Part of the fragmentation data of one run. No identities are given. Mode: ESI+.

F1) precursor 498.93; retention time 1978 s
[440.80, 10]
[430.92, 100]
[382.86, 89]
[380.86, 39]
[372.82, 56]
[371.07, 10]
[266.87, 6]
[264.91, 5]
[256.85, 7]
[254.96, 7]

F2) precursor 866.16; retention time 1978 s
[865.87, 33]
[851.61, 8]
[846.76, 55]
[724.75, 28]
[723.94, 100]
[583.29, 52]
[582.55, 80]

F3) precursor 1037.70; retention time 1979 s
[979.63, 6]
[921.90, 3]
[888.06, 20]
[887.25, 100]
[737.04, 13]

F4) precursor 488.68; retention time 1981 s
[488.68, 13]
[471.73, 6]
[460.90, 4]
[451.86, 4]
[445.77, 4]
[442.73, 4]
[430.75, 54]
[429.21, 19]
[428.38, 8]
[425.13, 5]
[382.93, 3]
[375.40, 5]
[372.69, 98]
[371.16, 100]
[362.93, 6]
[362.26, 3]
[256.83, 30]
[254.89, 44]

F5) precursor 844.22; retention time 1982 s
[702.43, 50]
[701.70, 51]
[561.58, 5]
[560.77, 100]

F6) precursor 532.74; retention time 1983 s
[532.74, 100]
[518.37, 46]
[515.68, 10]
[513.97, 12]
[512.80, 24]
[487.53, 41]
[475.61, 38]
[473.38, 37]
[461.40, 22]
[459.48, 12]
[450.60, 21]
[417.26, 42]
[416.56, 34]
[415.24, 97]
[406.89, 40]
[396.88, 15]
[372.81, 11]
[289.18, 10]

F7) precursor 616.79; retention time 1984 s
[616.45, 4]
[558.73, 20]
[556.91, 5]
[548.79, 100]
[500.71, 97]
[498.80, 56]
[496.90, 6]
[490.79, 78]
[488.76, 18]
[443.04, 4]
[430.92, 4]
[384.94, 10]
[382.90, 19]
[380.86, 6]
[374.97, 6]
[372.94, 5]
[256.84, 5]

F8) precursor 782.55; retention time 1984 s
[724.65, 40]
[722.65, 12]
[666.71, 100]
[664.67, 48]
[662.70, 7]
[606.79, 4]
[550.77, 5]
[548.80, 18]
[432.89, 3]
[430.79, 6]

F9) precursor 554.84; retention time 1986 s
[554.55, 12]
[540.29, 14]
[524.82, 5]
[519.59, 6]
[497.14, 23]
[495.30, 7]
[494.55, 23]
[486.81, 100]
[438.93, 87]
[437.17, 6]
[435.11, 7]
[428.98, 78]
[427.10, 9]
[419.11, 5]
[386.93, 6]
[371.03, 5]
[314.20, 27]
[312.97, 8]

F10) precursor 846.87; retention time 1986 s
[832.74, 71]
[832.04, 29]
[817.50, 27]
[794.66, 73]
[790.23, 28]
[786.66, 72]
[778.61, 61]
[752.52, 23]
[750.74, 42]
[746.72, 33]
[730.70, 73]
[720.97, 100]
[703.88, 29]
[652.25, 97]
[618.80, 37]
[562.65, 30]
[561.88, 34]
[455.41, 43]

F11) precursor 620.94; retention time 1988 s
[620.67, 34]
[575.40, 9]
[562.76, 18]
[560.71, 15]
[552.67, 100]
[504.72, 43]
[502.76, 90]
[500.70, 35]
[494.74, 72]
[492.75, 43]
[453.18, 5]
[444.84, 5]
[444.15, 10]
[437.88, 4]
[386.82, 9]
[384.91, 18]
[382.98, 7]
[258.99, 8]

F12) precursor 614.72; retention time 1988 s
[556.81, 15]
[554.75, 4]
[546.83, 93]
[498.88, 100]
[496.82, 29]
[488.79, 93]
[486.78, 18]
[430.87, 4]
[382.85, 18]
[380.88, 15]
[372.92, 11]
[371.19, 3]
[256.85, 4]
[254.85, 5]

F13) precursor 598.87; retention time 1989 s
[598.49, 21]
[582.85, 5]
[579.55, 10]
[576.84, 12]
[563.05, 6]
[552.61, 27]
[541.23, 18]
[531.40, 8]
[530.78, 53]
[490.43, 10]
[483.30, 100]
[473.08, 10]
[469.47, 18]
[463.02, 6]
[430.81, 28]
[383.17, 17]
[342.63, 14]
[274.39, 7]

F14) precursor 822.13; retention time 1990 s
[821.81, 56]
[803.37, 4]
[802.45, 21]
[801.65, 3]
[680.88, 11]
[679.92, 100]
[539.76, 4]
[538.66, 92]

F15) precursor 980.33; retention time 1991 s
[960.37, 22]
[936.36, 14]
[934.12, 15]
[922.12, 24]
[906.20, 50]
[905.53, 17]
[866.13, 13]
[832.67, 67]
[796.71, 27]
[794.73, 35]
[792.66, 23]
[786.75, 100]
[784.70, 41]
[746.86, 12]
[746.03, 55]
[623.92, 14]
[605.24, 42]
[604.56, 31]

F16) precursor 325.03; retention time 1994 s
[256.86, 73]
[208.94, 100]
[206.93, 96]
[198.92, 9]
[196.76, 4]

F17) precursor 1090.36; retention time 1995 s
[1090.09, 3]
[1031.68, 8]
[1022.54, 10]
[981.06, 18]
[980.28, 100]
[964.49, 6]
[780.75, 4]

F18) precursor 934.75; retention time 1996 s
[935.03, 4]
[915.02, 12]
[896.12, 3]
[895.13, 3]
[880.47, 4]
[878.89, 4]
[861.95, 32]
[861.28, 100]
[859.92, 8]
[806.69, 3]
[798.70, 6]
[792.32, 3]
[560.69, 6]

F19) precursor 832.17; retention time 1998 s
[814.94, 32]
[812.85, 58]
[808.83, 75]
[803.46, 43]
[787.73, 55]
[782.54, 33]
[775.96, 27]
[773.89, 36]
[764.50, 28]
[757.83, 29]
[745.46, 29]
[738.94, 27]
[731.87, 38]
[731.16, 100]
[717.04, 40]
[638.22, 35]
[598.66, 36]
[453.67, 54]

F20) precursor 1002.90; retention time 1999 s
[982.01, 37]
[929.28, 88]
[928.32, 71]
[903.16, 55]
[902.10, 62]
[886.49, 31]
[885.18, 24]
[879.00, 33]
[860.63, 39]
[855.87, 33]
[808.63, 100]
[798.76, 36]
[788.72, 36]
[768.98, 64]
[768.36, 80]
[767.76, 42]
[627.60, 27]
[626.97, 31]

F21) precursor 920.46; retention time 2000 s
[900.50, 11]
[881.16, 4]
[847.90, 4]
[847.12, 100]
[846.50, 45]

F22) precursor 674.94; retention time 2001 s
[616.67, 16]
[614.69, 4]
[606.72, 100]
[558.75, 63]
[556.79, 36]
[548.72, 50]
[546.80, 11]
[490.86, 4]
[442.93, 7]
[440.91, 9]
[430.75, 4]

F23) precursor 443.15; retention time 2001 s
[385.41, 58]
[384.80, 17]
[382.86, 11]
[374.79, 100]
[326.88, 19]
[324.84, 29]
[322.95, 4]
[316.93, 12]
[314.89, 5]
[256.87, 3]
[210.84, 6]
[208.86, 26]
[206.93, 26]

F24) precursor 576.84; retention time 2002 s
[576.57, 56]
[558.94, 4]
[531.31, 12]
[519.00, 7]
[515.44, 5]
[508.88, 100]
[460.79, 18]
[458.85, 4]
[450.74, 28]
[448.84, 8]
[444.62, 4]
[441.06, 11]
[419.41, 5]
[392.99, 9]
[383.09, 6]
[380.88, 4]
[224.79, 7]
[185.15, 4]

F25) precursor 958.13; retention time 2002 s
[928.48, 45]
[922.87, 22]
[919.03, 31]
[915.96, 18]
[914.75, 21]
[900.23, 23]
[884.87, 40]
[883.46, 25]
[862.77, 16]
[858.83, 98]
[844.38, 20]
[816.51, 34]
[784.86, 16]
[784.10, 16]
[782.58, 39]
[780.70, 26]
[723.98, 100]
[582.82, 31]

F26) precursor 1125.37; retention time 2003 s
[1105.67, 5]
[1104.74, 3]
[1082.30, 8]
[1015.32, 54]
[1012.72, 5]
[975.75, 76]
[975.00, 60]
[931.02, 4]
[834.49, 83]
[833.81, 100]

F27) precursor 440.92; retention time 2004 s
[382.77, 21]
[380.95, 6]
[372.83, 100]
[324.93, 26]
[322.96, 14]
[314.81, 13]
[313.04, 4]
[208.95, 23]
[206.98, 44]

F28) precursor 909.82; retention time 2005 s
[909.97, 37]
[889.97, 4]
[870.42, 3]
[832.67, 4]
[767.99, 85]
[626.80, 100]

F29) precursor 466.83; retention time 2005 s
[466.68, 23]
[448.73, 38]
[438.49, 15]
[437.58, 18]
[435.31, 13]
[430.81, 10]
[409.41, 50]
[408.43, 18]
[407.12, 25]
[405.54, 10]
[399.46, 7]
[398.69, 100]
[384.26, 10]
[368.60, 35]
[351.11, 10]
[349.02, 22]
[241.36, 10]
[232.74, 14]

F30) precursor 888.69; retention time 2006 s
[869.64, 4]
[868.70, 6]
[747.37, 7]
[746.37, 100]
[605.82, 19]
[605.00, 80]
[604.38, 8]

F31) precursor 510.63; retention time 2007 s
[510.62, 5]
[487.42, 7]
[464.55, 11]
[453.55, 3]
[452.89, 7]
[442.98, 100]
[395.55, 3]
[394.76, 89]
[392.98, 91]
[390.99, 12]
[385.00, 73]
[382.80, 39]
[374.79, 12]
[334.20, 3]
[268.96, 3]
[258.74, 4]

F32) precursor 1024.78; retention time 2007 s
[1004.88, 5]
[966.48, 12]
[964.07, 5]
[962.21, 5]
[960.49, 5]
[956.46, 100]
[896.92, 6]
[882.14, 5]
[838.75, 7]
[792.77, 10]
[790.70, 32]
[790.03, 13]
[788.70, 9]
[782.60, 42]
[780.72, 41]
[778.76, 8]
[688.69, 5]
[648.75, 6]

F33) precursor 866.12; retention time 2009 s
[865.85, 100]
[846.79, 55]
[846.00, 6]
[724.46, 68]
[723.74, 68]
[583.26, 72]
[582.60, 90]

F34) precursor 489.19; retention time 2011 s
[471.56, 6]
[446.12, 4]
[431.04, 26]
[429.20, 14]
[421.01, 4]
[372.80, 100]
[371.22, 34]
[370.59, 15]
[331.56, 7]
[256.78, 31]
[254.91, 32]

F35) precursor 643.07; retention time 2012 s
[642.77, 77]
[631.79, 11]
[628.36, 54]
[625.97, 11]
[614.26, 17]
[612.98, 23]
[597.69, 30]
[590.15, 21]
[583.80, 35]
[574.84, 100]
[554.88, 13]
[527.24, 47]
[526.08, 20]
[525.06, 29]
[517.02, 16]
[514.63, 13]
[507.66, 19]
[506.70, 12]

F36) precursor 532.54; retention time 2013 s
[532.67, 100]
[514.40, 14]
[513.63, 16]
[512.59, 39]
[509.88, 35]
[503.56, 33]
[496.48, 50]
[487.65, 38]
[474.77, 53]
[473.12, 16]
[429.04, 55]
[417.30, 36]
[416.47, 36]
[415.37, 36]
[404.81, 18]
[375.32, 18]
[374.63, 50]
[372.95, 14]

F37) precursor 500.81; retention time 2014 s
[500.79, 7]
[442.95, 19]
[440.82, 6]
[432.81, 83]
[384.97, 100]
[382.87, 90]
[381.00, 8]
[374.88, 31]
[372.86, 21]
[266.87, 7]
[258.78, 7]
[256.75, 11]
[254.80, 4]

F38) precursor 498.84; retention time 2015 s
[440.70, 13]
[438.99, 4]
[430.79, 77]
[382.97, 100]
[380.86, 37]
[372.76, 41]
[370.89, 5]
[266.89, 4]
[264.89, 6]
[256.88, 5]
[254.91, 4]

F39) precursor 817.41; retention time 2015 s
[817.46, 100]
[812.78, 63]
[808.01, 37]
[791.23, 48]
[781.46, 40]
[759.71, 93]
[749.74, 43]
[748.79, 75]
[732.74, 60]
[701.79, 57]
[699.02, 72]
[692.42, 36]
[691.72, 45]
[690.68, 89]
[689.28, 63]
[667.03, 100]
[577.64, 37]
[543.55, 59]

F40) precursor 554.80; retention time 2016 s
[526.61, 9]
[524.49, 5]
[509.53, 12]
[508.50, 7]
[497.14, 11]
[495.53, 11]
[494.75, 13]
[486.83, 98]
[465.45, 7]
[438.94, 100]
[436.91, 5]
[428.86, 62]
[382.82, 6]
[380.83, 13]
[321.26, 6]
[314.37, 10]
[313.11, 10]
[195.10, 5]

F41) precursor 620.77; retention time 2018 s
[620.79, 26]
[606.02, 11]
[600.95, 5]
[562.48, 16]
[560.83, 9]
[552.86, 100]
[520.51, 5]
[504.81, 29]
[502.88, 75]
[502.26, 11]
[500.75, 25]
[494.77, 78]
[492.84, 42]
[448.52, 5]
[386.95, 8]
[384.79, 13]
[383.15, 5]
[374.96, 6]

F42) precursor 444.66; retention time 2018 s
[387.02, 20]
[386.36, 16]
[385.05, 22]
[376.85, 100]
[328.88, 15]
[326.79, 20]
[324.88, 7]
[318.96, 7]
[316.69, 3]
[258.93, 4]
[210.92, 8]
[208.92, 33]
[206.80, 11]

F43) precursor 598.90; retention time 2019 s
[598.75, 100]
[580.54, 22]
[570.79, 13]
[553.72, 13]
[543.55, 25]
[538.83, 12]
[527.48, 36]
[500.03, 23]
[483.29, 71]
[481.12, 55]
[473.14, 44]
[472.32, 34]
[463.07, 23]
[461.46, 10]
[430.92, 32]
[379.26, 14]
[232.30, 20]
[224.95, 11]

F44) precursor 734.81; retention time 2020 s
[734.80, 55]
[705.87, 11]
[704.97, 9]
[690.98, 6]
[676.81, 22]
[666.68, 100]
[662.34, 7]
[661.32, 8]
[618.69, 64]
[616.71, 62]
[614.77, 6]
[608.76, 70]
[606.69, 16]
[589.76, 5]
[548.97, 5]
[500.78, 17]
[498.91, 6]
[490.95, 6]

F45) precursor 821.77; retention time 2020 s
[821.81, 100]
[803.01, 2]
[802.07, 4]
[793.32, 1]
[680.00, 31]
[679.38, 1]
[539.15, 6]
[538.52, 12]

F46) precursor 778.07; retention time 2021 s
[777.78, 100]
[766.36, 1]
[759.36, 1]
[758.62, 4]
[757.84, 3]
[738.26, 1]
[720.66, 7]
[662.65, 22]
[660.63, 4]
[635.92, 23]
[628.08, 1]
[604.61, 1]
[546.73, 3]
[544.80, 1]
[521.70, 1]
[495.12, 4]
[494.52, 6]
[486.99, 1]

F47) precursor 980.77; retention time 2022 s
[968.84, 13]
[951.26, 10]
[925.15, 25]
[922.71, 10]
[912.66, 10]
[886.05, 12]
[880.59, 28]
[806.50, 15]
[804.77, 14]
[796.80, 59]
[794.64, 57]
[792.63, 22]
[786.60, 100]
[784.61, 58]
[746.82, 14]
[604.86, 44]
[560.92, 12]
[556.72, 13]

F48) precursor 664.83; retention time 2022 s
[664.85, 37]
[645.52, 6]
[636.20, 12]
[606.88, 39]
[605.87, 12]
[604.66, 14]
[596.66, 8]
[576.59, 4]
[548.79, 100]
[546.74, 64]
[538.76, 7]
[486.52, 4]
[472.84, 4]
[432.92, 6]
[430.74, 10]
[428.96, 4]
[372.86, 5]
[312.95, 6]

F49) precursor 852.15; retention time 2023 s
[837.85, 5]
[833.68, 3]
[832.47, 100]
[822.98, 12]
[822.23, 10]
[793.51, 4]

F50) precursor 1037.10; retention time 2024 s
[1007.67, 5]
[1002.76, 13]
[978.74, 6]
[968.55, 100]
[962.94, 5]
[959.27, 13]
[887.62, 60]
[886.91, 90]
[865.08, 8]
[802.79, 9]
[794.78, 19]
[792.59, 20]
[790.76, 8]
[784.70, 24]
[782.78, 22]
[780.65, 5]
[737.45, 10]
[736.81, 8]

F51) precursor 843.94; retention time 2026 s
[702.42, 46]
[701.64, 34]
[560.76, 100]

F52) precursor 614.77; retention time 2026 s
[556.76, 13]
[546.88, 83]
[498.75, 100]
[496.84, 28]
[488.78, 80]
[486.85, 14]
[430.83, 4]
[382.87, 18]
[381.02, 14]
[370.60, 4]
[256.83, 4]
[254.86, 6]

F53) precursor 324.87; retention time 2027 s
[256.74, 82]
[208.92, 100]
[206.83, 96]
[198.84, 6]
[196.88, 3]

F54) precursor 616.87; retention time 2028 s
[558.66, 11]
[556.74, 5]
[548.75, 100]
[500.74, 82]
[498.70, 54]
[496.91, 3]
[490.73, 85]
[488.80, 26]
[432.84, 4]
[430.83, 4]
[384.80, 7]
[382.84, 16]
[380.98, 8]
[256.87, 4]

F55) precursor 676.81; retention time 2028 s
[665.58, 6]
[657.50, 3]
[618.66, 9]
[616.76, 4]
[608.83, 100]
[560.74, 49]
[558.78, 54]
[556.59, 6]
[550.66, 44]
[548.75, 21]
[490.90, 6]
[444.91, 5]
[442.73, 5]
[440.82, 4]
[434.90, 4]
[432.74, 5]

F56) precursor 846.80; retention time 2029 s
[830.25, 9]
[826.71, 29]
[817.97, 30]
[817.26, 19]
[788.54, 18]
[778.71, 49]
[746.88, 17]
[746.04, 38]
[730.73, 14]
[728.99, 20]
[720.62, 11]
[715.94, 26]
[704.31, 25]
[676.85, 17]
[662.97, 10]
[652.20, 100]
[632.69, 17]
[395.12, 9]

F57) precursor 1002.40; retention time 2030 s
[985.24, 30]
[963.56, 23]
[962.94, 12]
[958.44, 14]
[929.08, 31]
[902.55, 76]
[889.12, 22]
[888.16, 29]
[873.96, 22]
[860.04, 27]
[855.68, 27]
[818.06, 25]
[813.28, 23]
[808.49, 61]
[768.99, 14]
[768.18, 100]
[627.29, 15]
[626.62, 74]

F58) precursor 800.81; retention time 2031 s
[781.39, 4]
[742.86, 15]
[740.61, 5]
[732.65, 100]
[684.80, 23]
[684.07, 6]
[682.66, 21]
[674.64, 33]
[672.64, 6]
[664.59, 6]
[658.80, 18]
[657.97, 42]
[614.80, 8]
[606.61, 4]
[558.87, 4]
[556.88, 3]
[517.19, 33]
[516.42, 15]

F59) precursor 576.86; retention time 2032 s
[576.55, 27]
[531.29, 15]
[519.51, 9]
[518.64, 28]
[517.64, 6]
[508.89, 100]
[493.73, 5]
[460.94, 12]
[458.91, 12]
[450.94, 35]
[448.62, 6]
[442.67, 6]
[440.93, 13]
[425.64, 5]
[392.81, 12]
[390.86, 5]
[325.21, 5]
[217.00, 10]

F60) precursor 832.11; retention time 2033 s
[812.70, 16]
[812.03, 100]
[787.65, 15]
[777.26, 31]
[772.06, 25]
[746.81, 26]
[739.89, 18]
[737.47, 18]
[730.93, 20]
[727.63, 15]
[716.97, 36]
[714.52, 15]
[690.85, 23]
[680.49, 16]
[637.89, 15]
[575.69, 20]
[543.68, 15]
[368.29, 16]

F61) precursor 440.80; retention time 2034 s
[382.84, 27]
[380.93, 4]
[372.77, 100]
[324.87, 31]
[322.89, 12]
[314.97, 15]
[312.89, 3]
[256.90, 4]
[208.94, 23]
[206.86, 40]

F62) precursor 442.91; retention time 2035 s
[385.18, 35]
[382.89, 10]
[374.75, 100]
[326.88, 20]
[324.89, 26]
[322.73, 3]
[316.82, 10]
[314.78, 5]
[210.91, 3]
[208.90, 36]
[206.90, 26]

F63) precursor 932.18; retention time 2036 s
[931.89, 3]
[903.11, 4]
[859.08, 4]
[790.99, 6]
[790.02, 88]
[649.73, 13]
[648.85, 100]

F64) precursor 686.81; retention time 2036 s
[686.94, 8]
[672.12, 4]
[628.63, 12]
[618.74, 100]
[598.95, 5]
[570.78, 36]
[568.73, 36]
[560.86, 61]
[558.88, 22]
[550.85, 13]
[500.68, 3]
[481.38, 4]
[453.32, 3]
[443.03, 3]
[385.29, 4]

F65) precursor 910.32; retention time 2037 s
[851.98, 4]
[836.56, 3]
[768.51, 88]
[767.76, 55]
[627.26, 77]
[626.56, 100]

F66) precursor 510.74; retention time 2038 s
[453.22, 4]
[442.94, 100]
[394.78, 67]
[392.93, 96]
[390.74, 7]
[384.84, 78]
[382.89, 55]
[374.75, 15]
[355.42, 3]
[277.08, 4]
[219.08, 3]

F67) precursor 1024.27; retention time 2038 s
[994.76, 20]
[993.93, 13]
[980.52, 9]
[966.34, 16]
[956.55, 100]
[950.01, 13]
[910.42, 17]
[896.67, 15]
[792.82, 34]
[790.74, 72]
[789.74, 26]
[788.76, 16]
[782.72, 41]
[780.68, 59]
[741.22, 10]
[711.16, 9]
[649.31, 9]
[648.68, 25]

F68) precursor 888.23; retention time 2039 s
[746.97, 15]
[746.01, 100]
[605.39, 44]
[604.67, 97]

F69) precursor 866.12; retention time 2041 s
[865.89, 32]
[846.68, 71]
[827.08, 4]
[724.78, 17]
[723.89, 100]
[583.32, 48]
[582.62, 81]

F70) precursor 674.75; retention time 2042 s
[616.68, 13]
[606.74, 100]
[558.78, 65]
[556.82, 43]
[554.83, 5]
[548.73, 53]
[546.79, 10]
[490.89, 4]
[442.87, 5]
[441.00, 6]
[432.82, 4]
[430.77, 4]

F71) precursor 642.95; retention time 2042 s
[642.67, 71]
[628.72, 27]
[625.79, 27]
[606.64, 17]
[599.63, 17]
[585.67, 19]
[584.61, 40]
[574.94, 100]
[527.74, 25]
[526.82, 33]
[525.03, 22]
[516.66, 59]
[514.72, 17]
[506.66, 59]
[431.48, 22]
[410.48, 24]
[400.77, 19]
[246.14, 17]

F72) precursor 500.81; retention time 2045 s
[500.63, 7]
[442.97, 9]
[440.81, 6]
[432.81, 89]
[384.86, 100]
[382.89, 88]
[380.84, 12]
[374.78, 42]
[372.85, 19]
[268.91, 5]
[266.92, 9]
[264.96, 6]
[258.81, 6]
[256.94, 12]
[254.84, 6]
[198.89, 5]

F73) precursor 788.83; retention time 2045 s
[777.65, 10]
[769.42, 6]
[730.73, 41]
[728.71, 12]
[720.61, 100]
[672.81, 89]
[670.61, 60]
[668.75, 10]
[662.69, 65]
[660.81, 7]
[648.70, 5]
[612.85, 8]
[604.75, 9]
[556.79, 12]
[554.75, 11]
[552.65, 8]
[546.86, 6]
[544.85, 6]

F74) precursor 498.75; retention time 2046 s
[440.80, 7]
[430.79, 55]
[382.77, 100]
[380.85, 36]
[372.94, 40]
[370.84, 8]
[266.84, 5]
[264.95, 8]
[256.92, 7]
[254.83, 3]

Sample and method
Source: Actaea racemosa
MS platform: LTQ XL
Material: seed extract
Data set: Analysis of botanicals and botanical supplements by LC-MS/MS-based molecular networking: approaches for annotating plant metabolites and authentication
MassIVE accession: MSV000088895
